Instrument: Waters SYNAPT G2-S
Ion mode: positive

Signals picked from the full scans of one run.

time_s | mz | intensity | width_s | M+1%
470 | 219.175 | 5.2e2 | 5 | -
471 | 212.237 | 7.7e2 | 3 | -
471 | 346.312 | 6.5e2 | 5 | -
472 | 810.427 | 1.4e3 | 31 | 48
472 | 242.284 | 6.1e2 | 9 | -
472 | 522.285 | 4.3e2 | 3 | -
473 | 327.079 | 4.1e3 | 3 | -
473 | 526.291 | 5.3e2 | 7 | -
474 | 347.125 | 9.0e2 | 4 | -
474 | 313.274 | 6.5e2 | 3 | -
474 | 263.239 | 5.3e2 | 10 | -
476 | 337.274 | 1.6e3 | 4 | -
476 | 318.241 | 1.3e3 | 8 | -
476 | 282.280 | 5.2e2 | 5 | -
477 | 558.296 | 2.4e3 | 3 | -
477 | 564.305 | 1.7e3 | 3 | -
477 | 184.073 | 1.1e3 | 6 | -
477 | 790.584 | 5.6e2 | 5 | -
477 | 106.992 | 4.7e2 | 17 | -
478 | 104.108 | 9.3e2 | 3 | -
478 | 235.168 | 5.4e2 | 5 | -
478 | 435.202 | 4.7e2 | 13 | -
479 | 365.136 | 3.6e3 | 3 | -
479 | 279.232 | 1.4e3 | 4 | 23
480 | 275.111 | 4.6e2 | 6 | -
481 | 413.272 | 4.2e2 | 5 | -
481 | 240.234 | 4.0e2 | 4 | -
482 | 139.989 | 5.3e2 | 47 | -
483 | 555.293 | 4.0e3 | 5 | 27
483 | 313.274 | 2.3e3 | 5 | -
483 | 537.283 | 1.3e3 | 5 | 18
483 | 595.287 | 1.2e3 | 5 | -
484 | 357.171 | 9.4e2 | 20 | 33
484 | 337.273 | 7.1e2 | 6 | -
484 | 473.265 | 6.2e2 | 4 | -
484 | 397.163 | 5.4e2 | 11 | 36
484 | 239.093 | 4.8e2 | 8 | -
484 | 388.341 | 4.8e2 | 5 | -
486 | 296.295 | 3.1e3 | 4 | -
486 | 277.216 | 2.1e3 | 6 | 27
486 | 105.034 | 1.5e3 | 6 | -
486 | 317.209 | 9.6e2 | 12 | -
486 | 413.138 | 4.9e2 | 12 | -
487 | 381.110 | 2.4e3 | 7 | -
487 | 349.162 | 1.7e3 | 7 | 25
487 | 325.212 | 6.1e2 | 7 | -
487 | 351.194 | 4.2e2 | 7 | -
487 | 498.400 | 4.2e2 | 8 | -
487 | 315.288 | 3.5e2 | 5 | -
488 | 335.220 | 2.2e3 | 8 | 19
488 | 609.379 | 1.9e3 | 4 | 61
488 | 561.230 | 1.9e3 | 4 | -
488 | 163.076 | 1.8e3 | 6 | -
488 | 660.493 | 1.6e3 | 3 | -
488 | 631.394 | 1.1e3 | 3 | -
488 | 489.287 | 8.6e2 | 7 | -
488 | 467.232 | 4.4e2 | 7 | -
488 | 374.344 | 4.0e2 | 7 | -
489 | 572.437 | 4.0e3 | 4 | -
489 | 616.464 | 2.7e3 | 3 | 37
489 | 269.208 | 1.6e3 | 4 | -
489 | 565.353 | 1.3e3 | 5 | -
489 | 672.416 | 7.4e2 | 4 | -
489 | 587.869 | 7.2e2 | 3 | -
489 | 496.358 | 5.1e2 | 6 | -
490 | 528.412 | 4.5e3 | 3 | -
490 | 440.358 | 3.3e3 | 4 | -
490 | 429.282 | 2.7e3 | 5 | 25
490 | 379.306 | 2.6e3 | 3 | -
490 | 423.332 | 2.5e3 | 4 | -
490 | 313.236 | 1.6e3 | 5 | -
490 | 212.238 | 1.3e3 | 4 | -
490 | 521.329 | 8.7e2 | 4 | 66
490 | 329.209 | 5.0e2 | 6 | -
490 | 119.086 | 4.5e2 | 10 | -
491 | 688.485 | 6.9e3 | 8 | 36
491 | 732.511 | 4.8e3 | 7 | 36
491 | 437.208 | 3.2e3 | 3 | -
491 | 776.538 | 3.1e3 | 6 | 39
491 | 820.564 | 1.2e3 | 6 | 16
491 | 620.440 | 7.2e2 | 5 | -
491 | 864.588 | 7.0e2 | 5 | 24
491 | 622.363 | 6.8e2 | 5 | -
491 | 821.563 | 5.8e2 | 7 | 26
491 | 468.355 | 5.0e2 | 7 | -
491 | 650.418 | 4.0e2 | 10 | -
491 | 797.466 | 3.9e2 | 6 | -
492 | 395.207 | 6.7e3 | 5 | 18
492 | 505.184 | 6.0e3 | 4 | -
492 | 484.255 | 3.6e3 | 4 | 32
492 | 319.153 | 2.9e3 | 3 | -
492 | 451.327 | 2.7e3 | 4 | 30
492 | 489.283 | 2.4e3 | 4 | 37
492 | 225.112 | 1.2e3 | 7 | -
492 | 467.227 | 1.1e3 | 5 | -
492 | 184.074 | 1.1e3 | 6 | -
492 | 532.384 | 1.0e3 | 3 | -
492 | 709.414 | 8.0e2 | 6 | 46
492 | 671.459 | 6.9e2 | 9 | -
492 | 753.439 | 6.1e2 | 8 | -
492 | 345.262 | 5.8e2 | 5 | -
492 | 693.440 | 5.8e2 | 8 | -
492 | 339.290 | 4.4e2 | 6 | -
492 | 446.265 | 4.0e2 | 4 | -
493 | 227.201 | 6.3e3 | 7 | 13
493 | 533.309 | 5.1e3 | 4 | 35
493 | 512.380 | 4.3e3 | 7 | 24
493 | 627.432 | 1.3e3 | 7 | 38
493 | 665.386 | 1.1e3 | 6 | -
493 | 962.420 | 9.3e2 | 4 | -
493 | 581.310 | 7.2e2 | 4 | 36
493 | 297.241 | 7.0e2 | 6 | -
493 | 177.164 | 5.3e2 | 5 | -
494 | 561.361 | 6.8e3 | 5 | 29
494 | 539.379 | 6.6e3 | 5 | 32
494 | 577.335 | 3.9e3 | 5 | 27
494 | 583.406 | 2.8e3 | 6 | 32
494 | 605.387 | 2.2e3 | 6 | 41
494 | 621.362 | 2.0e3 | 6 | 34
494 | 649.413 | 1.3e3 | 7 | -
494 | 389.291 | 3.5e2 | 5 | -
496 | 314.342 | 1.6e3 | 5 | -
496 | 810.433 | 3.9e2 | 16 | -
496 | 399.179 | 3.5e2 | 6 | -
497 | 285.168 | 1.6e3 | 4 | -
498 | 240.269 | 6.8e3 | 4 | -
498 | 337.274 | 1.0e3 | 9 | -
498 | 263.238 | 8.1e2 | 8 | -
499 | 283.263 | 2.0e3 | 6 | 26
499 | 320.257 | 1.6e3 | 9 | -
499 | 544.338 | 1.5e3 | 5 | -
499 | 255.232 | 4.0e2 | 9 | -
500 | 319.285 | 1.3e3 | 6 | -
500 | 341.267 | 6.1e2 | 6 | -
500 | 417.239 | 5.5e2 | 8 | -
500 | 151.097 | 4.9e2 | 6 | -
502 | 279.232 | 2.5e3 | 7 | -
502 | 319.225 | 1.7e3 | 7 | 19
502 | 286.310 | 1.7e3 | 8 | 18
502 | 504.344 | 1.5e3 | 5 | -
502 | 445.223 | 6.8e2 | 5 | -
502 | 349.236 | 4.4e2 | 9 | -
502 | 467.209 | 4.4e2 | 5 | -
502 | 198.991 | 3.6e2 | 9 | -
503 | 313.274 | 2.3e3 | 6 | 31
503 | 368.259 | 1.9e3 | 3 | 27
503 | 449.267 | 1.6e3 | 5 | -
503 | 286.221 | 1.4e3 | 5 | -
503 | 286.312 | 1.2e3 | 10 | 26
503 | 378.263 | 7.2e2 | 7 | -
503 | 352.286 | 5.8e2 | 5 | -
503 | 350.248 | 3.5e2 | 10 | -
504 | 503.205 | 1.6e3 | 3 | -
504 | 385.293 | 1.5e3 | 4 | -
504 | 487.232 | 1.3e3 | 3 | -
504 | 401.266 | 1.2e3 | 3 | -
504 | 380.338 | 9.9e2 | 4 | -
504 | 823.319 | 3.7e2 | 13 | -
505 | 363.311 | 3.0e3 | 6 | 24
505 | 372.348 | 2.2e3 | 5 | -
505 | 658.474 | 1.8e3 | 3 | -
505 | 400.344 | 7.0e2 | 5 | -
506 | 570.421 | 3.1e3 | 4 | -
506 | 614.448 | 1.7e3 | 5 | -
506 | 689.481 | 4.1e2 | 21 | -
507 | 547.230 | 4.7e2 | 4 | -
508 | 227.201 | 6.7e3 | 4 | 16
508 | 228.233 | 2.7e3 | 3 | -
508 | 508.376 | 2.5e3 | 3 | -
508 | 407.338 | 2.1e3 | 4 | 19
508 | 424.365 | 1.5e3 | 4 | 18
508 | 355.248 | 1.3e3 | 3 | -
508 | 304.301 | 1.2e3 | 6 | -
508 | 766.531 | 9.2e2 | 4 | -
508 | 542.426 | 7.5e2 | 5 | -
508 | 443.299 | 4.5e2 | 3 | -
508 | 457.362 | 3.8e2 | 9 | -
509 | 575.103 | 5.0e3 | 3 | -
509 | 613.059 | 2.0e3 | 3 | -
509 | 283.225 | 2.0e3 | 3 | -
509 | 722.505 | 1.8e3 | 4 | 52
509 | 428.374 | 1.2e3 | 6 | 26
509 | 327.251 | 8.2e2 | 5 | -
509 | 508.384 | 4.7e2 | 5 | -
509 | 510.355 | 4.7e2 | 5 | -
509 | 730.494 | 4.2e2 | 6 | -
510 | 468.391 | 2.5e3 | 5 | 18
510 | 678.479 | 2.4e3 | 5 | 39
510 | 473.347 | 8.3e2 | 4 | -
510 | 451.364 | 7.9e2 | 6 | -
510 | 686.470 | 5.4e2 | 4 | -
510 | 489.318 | 5.4e2 | 4 | -
511 | 590.427 | 3.9e3 | 4 | 29
511 | 634.453 | 3.0e3 | 4 | 35
511 | 512.416 | 3.0e3 | 5 | 33
511 | 313.215 | 1.5e3 | 5 | -
511 | 642.445 | 7.2e2 | 4 | -
511 | 314.218 | 5.4e2 | 4 | -
511 | 495.391 | 4.1e2 | 7 | -
511 | 255.211 | 4.1e2 | 5 | -
511 | 339.292 | 4.0e2 | 5 | -
511 | 533.344 | 3.5e2 | 5 | -
512 | 546.401 | 4.4e3 | 4 | 24
512 | 502.375 | 3.0e3 | 5 | 22
512 | 556.443 | 2.2e3 | 5 | 39
512 | 417.240 | 1.4e3 | 9 | -
512 | 291.232 | 6.0e2 | 7 | -
512 | 434.266 | 5.8e2 | 6 | -
512 | 598.418 | 5.4e2 | 4 | 43
512 | 529.376 | 4.2e2 | 8 | -
512 | 554.391 | 4.2e2 | 4 | -
512 | 173.078 | 4.0e2 | 10 | -
513 | 331.225 | 3.4e3 | 4 | 28
513 | 458.348 | 2.1e3 | 4 | -
513 | 375.251 | 1.8e3 | 4 | 15
513 | 441.322 | 1.4e3 | 4 | 20
513 | 397.296 | 1.3e3 | 5 | -
513 | 263.237 | 1.3e3 | 9 | 18
513 | 416.373 | 9.2e2 | 6 | -
513 | 439.223 | 8.4e2 | 9 | -
513 | 227.128 | 8.3e2 | 7 | -
513 | 419.277 | 7.7e2 | 7 | -
513 | 391.225 | 7.5e2 | 4 | -
513 | 305.246 | 6.8e2 | 14 | -
513 | 271.155 | 6.6e2 | 4 | -
513 | 601.470 | 5.4e2 | 9 | -
513 | 414.322 | 4.6e2 | 5 | -
513 | 245.228 | 4.5e2 | 13 | -
513 | 417.379 | 4.2e2 | 6 | -
513 | 577.374 | 3.5e2 | 7 | -
514 | 269.249 | 4.1e2 | 14 | -
514 | 533.307 | 3.6e2 | 8 | -
515 | 358.369 | 3.1e3 | 5 | -
515 | 566.383 | 2.5e3 | 6 | 33
515 | 622.409 | 1.4e3 | 4 | -
515 | 639.399 | 6.0e2 | 5 | -
515 | 573.408 | 4.7e2 | 5 | -
515 | 357.212 | 4.3e2 | 25 | -
516 | 321.239 | 8.9e2 | 6 | -
516 | 688.520 | 7.6e2 | 6 | -
516 | 595.371 | 5.2e2 | 4 | -
516 | 282.279 | 5.1e2 | 8 | -
516 | 236.169 | 4.3e2 | 30 | -
516 | 155.011 | 3.9e2 | 12 | -
518 | 363.251 | 2.4e3 | 6 | 15
518 | 309.204 | 9.3e2 | 7 | -
518 | 379.225 | 8.9e2 | 6 | -
518 | 507.369 | 8.1e2 | 5 | -
518 | 551.342 | 6.2e2 | 6 | -
518 | 570.451 | 4.5e2 | 5 | -
518 | 364.252 | 4.1e2 | 9 | -
519 | 350.269 | 1.2e3 | 8 | -
519 | 324.327 | 1.1e3 | 6 | -
519 | 305.246 | 9.4e2 | 19 | -
519 | 313.273 | 5.3e2 | 10 | -
519 | 463.343 | 4.3e2 | 9 | -
520 | 602.433 | 3.8e2 | 22 | -
520 | 432.817 | 3.7e2 | 6 | -
521 | 820.600 | 1.1e3 | 7 | -
521 | 298.244 | 6.0e2 | 4 | -
522 | 776.572 | 1.4e3 | 4 | -
522 | 228.233 | 1.1e3 | 4 | -
522 | 494.565 | 5.1e2 | 7 | -
522 | 580.413 | 3.9e2 | 14 | -
523 | 688.522 | 3.1e3 | 4 | 39
523 | 368.259 | 2.1e3 | 4 | -
523 | 286.220 | 1.6e3 | 5 | -
523 | 732.549 | 1.6e3 | 6 | -
523 | 328.268 | 8.8e2 | 5 | -
523 | 352.286 | 6.1e2 | 6 | -
523 | 333.301 | 5.3e2 | 15 | -
523 | 536.391 | 4.1e2 | 23 | -
523 | 570.419 | 3.7e2 | 8 | -
524 | 644.496 | 4.5e3 | 5 | 39
524 | 268.300 | 1.7e3 | 4 | -
524 | 268.264 | 4.4e2 | 20 | -
524 | 341.306 | 4.0e2 | 10 | -
524 | 646.460 | 3.9e2 | 15 | -
524 | 864.677 | 3.9e2 | 7 | -
524 | 258.278 | 3.7e2 | 7 | -
524 | 416.373 | 3.6e2 | 7 | -
525 | 600.470 | 5.8e3 | 3 | 28
525 | 672.528 | 1.2e3 | 4 | -
525 | 342.374 | 9.6e2 | 4 | -
525 | 818.603 | 8.0e2 | 9 | -
525 | 583.326 | 5.9e2 | 9 | -
525 | 372.347 | 4.3e2 | 8 | -
526 | 251.047 | 6.1e3 | 3 | -
526 | 737.265 | 1.4e3 | 5 | 19
527 | 424.364 | 7.0e3 | 4 | 21
527 | 341.267 | 6.5e3 | 4 | -
527 | 451.363 | 4.3e3 | 4 | -
527 | 524.372 | 3.9e3 | 4 | -
527 | 357.241 | 3.2e3 | 6 | -
527 | 385.293 | 2.9e3 | 4 | -
527 | 151.097 | 2.8e3 | 4 | -
527 | 429.320 | 2.3e3 | 6 | -
527 | 195.123 | 2.0e3 | 4 | -
527 | 401.268 | 1.9e3 | 6 | -
527 | 311.295 | 1.8e3 | 4 | 20
527 | 133.086 | 1.4e3 | 4 | -
527 | 445.294 | 1.3e3 | 4 | -
527 | 239.149 | 8.6e2 | 4 | -
527 | 313.212 | 6.1e2 | 7 | -
527 | 177.113 | 5.2e2 | 6 | -
528 | 494.566 | 5.2e2 | 14 | 50
528 | 413.292 | 4.7e2 | 10 | -
529 | 367.245 | 1.4e3 | 8 | -
529 | 374.305 | 7.1e2 | 5 | -
529 | 308.207 | 4.9e2 | 13 | -
529 | 279.232 | 4.6e2 | 5 | -
530 | 314.343 | 4.2e2 | 6 | -
530 | 280.096 | 3.8e2 | 6 | -
531 | 428.374 | 1.1e3 | 6 | 27
531 | 369.348 | 9.8e2 | 6 | -
531 | 271.095 | 7.4e2 | 4 | -
531 | 457.275 | 3.8e2 | 5 | -
532 | 400.379 | 2.9e3 | 6 | 27
532 | 842.583 | 7.8e2 | 6 | -
532 | 790.594 | 7.5e2 | 5 | -
532 | 754.532 | 5.0e2 | 15 | -
532 | 823.320 | 4.4e2 | 7 | -
532 | 308.210 | 3.8e2 | 11 | -
534 | 393.241 | 3.1e3 | 9 | 20
534 | 427.247 | 1.5e3 | 4 | -
534 | 798.560 | 8.5e2 | 4 | -
534 | 155.011 | 7.2e2 | 12 | -
534 | 415.223 | 6.7e2 | 11 | -
534 | 539.380 | 6.6e2 | 19 | -
534 | 514.380 | 6.6e2 | 6 | -
534 | 755.536 | 5.1e2 | 6 | -
534 | 410.268 | 4.1e2 | 8 | -
535 | 710.509 | 8.5e2 | 7 | -
536 | 327.229 | 8.6e2 | 7 | -
536 | 730.565 | 7.1e2 | 4 | 74
536 | 820.658 | 5.9e2 | 10 | -
536 | 437.206 | 4.1e2 | 10 | -
537 | 161.060 | 2.8e3 | 3 | -
537 | 133.064 | 1.0e3 | 6 | -
537 | 350.256 | 9.8e2 | 16 | -
537 | 724.521 | 9.8e2 | 7 | 41
537 | 768.541 | 6.8e2 | 5 | 41
537 | 812.577 | 5.4e2 | 9 | 54
537 | 550.425 | 5.3e2 | 7 | -
537 | 561.361 | 5.2e2 | 23 | -
537 | 839.289 | 4.6e2 | 11 | -
538 | 790.585 | 1.7e3 | 4 | 54
538 | 680.495 | 1.1e3 | 10 | 44
538 | 682.508 | 7.7e2 | 5 | -
538 | 354.283 | 4.1e2 | 21 | -
538 | 669.507 | 4.0e2 | 4 | -
539 | 311.256 | 6.2e3 | 6 | 19
539 | 702.535 | 2.7e3 | 3 | 36
539 | 746.563 | 1.9e3 | 5 | 46
539 | 383.363 | 9.7e2 | 7 | -
539 | 636.468 | 9.4e2 | 8 | 45
539 | 865.678 | 6.5e2 | 15 | -
539 | 473.315 | 4.9e2 | 5 | -
539 | 552.407 | 4.5e2 | 6 | -
539 | 619.443 | 3.5e2 | 8 | -
540 | 658.510 | 4.8e3 | 5 | 21
540 | 368.259 | 9.0e2 | 11 | -
540 | 286.220 | 6.6e2 | 12 | -
540 | 419.257 | 5.3e2 | 10 | -
540 | 823.310 | 5.1e2 | 16 | -
540 | 659.526 | 4.9e2 | 4 | -
541 | 614.486 | 5.4e3 | 4 | 30
541 | 830.546 | 1.2e3 | 16 | -
541 | 444.403 | 6.5e2 | 5 | -
541 | 578.438 | 6.4e2 | 5 | -
541 | 347.316 | 4.7e2 | 9 | -
541 | 265.253 | 4.6e2 | 6 | -
541 | 225.112 | 3.6e2 | 16 | -
542 | 526.431 | 6.9e3 | 4 | 27
542 | 570.458 | 5.6e3 | 4 | 9
542 | 256.264 | 3.8e3 | 4 | -
542 | 571.460 | 1.8e3 | 4 | -
542 | 908.702 | 7.4e2 | 35 | -
542 | 441.239 | 3.7e2 | 8 | -
543 | 421.353 | 6.0e3 | 3 | 28
543 | 438.379 | 3.9e3 | 3 | -
543 | 465.378 | 3.0e3 | 4 | 31
543 | 509.404 | 7.4e2 | 5 | -
543 | 503.335 | 7.3e2 | 9 | -
543 | 782.594 | 5.0e2 | 13 | -
543 | 408.369 | 4.1e2 | 6 | -
543 | 441.324 | 3.9e2 | 11 | -
543 | 133.065 | 3.6e2 | 8 | -
544 | 377.326 | 7.2e3 | 3 | 20
544 | 171.138 | 2.1e3 | 4 | -
544 | 720.301 | 2.0e3 | 3 | -
544 | 333.301 | 1.7e3 | 7 | -
544 | 371.256 | 1.1e3 | 6 | -
544 | 350.255 | 1.1e3 | 62 | -
544 | 195.123 | 1.1e3 | 4 | -
544 | 399.309 | 9.6e2 | 5 | -
544 | 415.282 | 8.6e2 | 7 | -
544 | 459.308 | 7.6e2 | 5 | -
544 | 453.260 | 5.8e2 | 10 | -
544 | 554.426 | 4.3e2 | 18 | -
